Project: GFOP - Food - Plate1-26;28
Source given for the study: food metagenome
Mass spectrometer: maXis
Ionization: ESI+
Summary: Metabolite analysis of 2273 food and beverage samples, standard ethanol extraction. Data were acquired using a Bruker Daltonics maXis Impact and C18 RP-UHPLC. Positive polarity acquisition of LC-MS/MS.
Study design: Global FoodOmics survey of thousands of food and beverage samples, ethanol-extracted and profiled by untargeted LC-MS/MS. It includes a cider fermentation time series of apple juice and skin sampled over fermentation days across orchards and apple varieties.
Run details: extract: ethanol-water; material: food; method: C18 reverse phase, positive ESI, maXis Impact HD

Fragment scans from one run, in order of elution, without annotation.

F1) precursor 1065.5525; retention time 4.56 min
[
145.047  542
163.058  654
255.208  710
273.219  1000
274.222  205
325.111  258
417.335  607
435.273  233
579.389  210
1065.551  638
]

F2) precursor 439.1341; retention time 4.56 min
[
102.965  1000
103.972  186
104.961  327
111.023  493
145.012  444
146.018  205
160.039  406
168.062  408
219.101  168
249.055  219
]

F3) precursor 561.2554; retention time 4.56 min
[
120.080  102
145.029  202
255.209  448
345.046  146
363.056  248
381.068  129
423.080  1000
424.087  216
441.094  312
561.255  142
]

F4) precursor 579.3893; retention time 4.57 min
[
115.073  58
161.131  209
239.127  87
255.209  255
257.136  76
273.219  1000
274.223  228
417.334  160
418.341  47
579.391  60
]

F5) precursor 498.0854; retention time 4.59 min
[
116.052  191
132.010  200
145.030  139
174.019  1000
175.023  125
203.976  381
205.990  447
237.966  197
246.024  335
273.088  178
]

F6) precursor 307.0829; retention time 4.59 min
[
73.010  48
102.964  137
145.028  38
155.030  69
156.040  188
170.054  180
178.077  47
227.125  1000
228.128  51
236.073  41
]

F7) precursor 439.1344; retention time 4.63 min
[
73.009  71
102.965  1000
103.972  130
104.960  80
111.024  394
140.068  94
145.012  79
168.063  426
232.092  54
278.101  60
]

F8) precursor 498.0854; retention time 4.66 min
[
99.024  274
116.051  844
132.009  158
151.980  120
174.019  1000
175.023  109
182.060  130
189.997  134
263.050  98
273.088  114
]

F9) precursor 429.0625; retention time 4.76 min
[
73.009  110
84.043  144
130.047  181
136.952  1000
137.955  152
138.949  115
171.074  143
179.000  455
217.081  247
249.051  254
]

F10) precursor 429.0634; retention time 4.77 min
[
73.010  149
102.966  134
130.048  189
136.952  1000
137.960  129
138.947  113
145.028  126
171.073  146
178.999  517
217.079  110
]

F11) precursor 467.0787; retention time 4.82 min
[
73.010  219
102.965  1000
103.972  129
111.024  425
136.954  65
140.068  119
145.016  98
168.063  627
249.050  114
361.088  68
]

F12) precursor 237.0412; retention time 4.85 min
[
79.053  97
83.083  158
99.024  104
104.980  184
113.039  712
115.055  514
131.050  473
132.057  98
163.022  1000
196.002  201
]

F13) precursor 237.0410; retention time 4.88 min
[
79.053  160
83.084  167
99.024  115
101.040  151
104.981  241
113.040  1000
115.055  492
131.050  495
163.022  915
196.002  182
]

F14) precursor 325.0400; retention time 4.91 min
[
73.010  102
111.024  146
112.032  151
113.040  1000
142.996  115
145.011  428
161.007  83
163.022  218
194.994  93
210.989  104
]

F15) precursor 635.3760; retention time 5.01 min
[
129.052  18
147.044  19
271.206  22
617.364  187
618.368  104
619.371  30
633.322  22
635.376  1000
]

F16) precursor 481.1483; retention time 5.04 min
[
73.010  56
79.054  52
102.965  1000
103.972  180
104.961  52
111.024  585
145.011  610
146.014  61
147.008  54
160.040  51
]

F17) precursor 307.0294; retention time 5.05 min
[
73.010  168
99.024  333
111.024  465
112.032  543
113.040  949
116.981  240
142.995  541
145.012  1000
161.007  195
176.983  739
]

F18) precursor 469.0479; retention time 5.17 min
[
73.010  130
79.053  45
102.965  1000
103.972  163
104.961  71
111.024  507
112.027  43
145.011  484
147.007  42
163.022  128
]

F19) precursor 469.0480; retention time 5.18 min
[
73.010  146
99.024  49
102.965  1000
103.972  146
104.961  76
111.024  527
112.027  48
145.011  517
146.014  46
163.022  112
]

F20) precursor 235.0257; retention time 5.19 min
[
73.010  127
79.052  36
102.965  1000
103.972  214
104.961  82
111.024  166
]

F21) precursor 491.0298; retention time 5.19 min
[
110.985  112
111.993  396
142.957  281
185.004  55
215.969  104
257.008  1000
258.010  114
259.004  122
290.983  33
]

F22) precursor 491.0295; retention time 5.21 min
[
110.985  125
111.993  403
142.957  302
143.962  30
185.004  71
215.969  149
257.008  1000
258.010  117
259.003  96
]

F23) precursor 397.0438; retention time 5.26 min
[
73.010  191
99.025  208
111.024  356
112.032  320
113.040  1000
142.996  378
145.012  928
161.006  329
176.984  693
307.029  511
]

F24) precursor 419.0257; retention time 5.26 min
[
185.004  1000
186.007  122
187.000  82
203.016  53
216.976  211
257.006  91
271.174  33
288.979  58
]

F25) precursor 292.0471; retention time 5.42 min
[
73.009  81
85.008  406
97.009  574
99.024  372
105.976  109
108.079  93
114.053  362
130.996  1000
131.998  86
140.050  79
]

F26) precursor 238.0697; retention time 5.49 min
[
136.109  265
148.073  198
149.027  88
150.034  235
150.126  94
162.089  83
164.050  805
178.120  1000
179.123  98
182.008  147
]

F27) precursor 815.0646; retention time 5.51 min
[
185.004  559
216.977  165
257.007  243
288.979  183
330.020  88
377.986  424
379.986  66
419.025  1000
420.026  202
421.023  182
]

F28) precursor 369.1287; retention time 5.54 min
[
102.966  38
125.027  75
133.087  36
149.040  101
166.067  108
167.037  321
180.080  58
208.077  1000
209.079  131
210.075  53
]

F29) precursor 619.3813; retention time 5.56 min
[
273.219  39
393.968  22
475.993  23
477.989  44
540.007  137
558.016  46
601.372  255
602.374  115
603.377  21
619.382  1000
]

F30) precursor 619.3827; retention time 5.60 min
[
393.969  162
413.976  103
415.970  98
455.988  182
475.989  167
477.988  342
540.003  1000
558.014  325
601.369  199
619.380  653
]
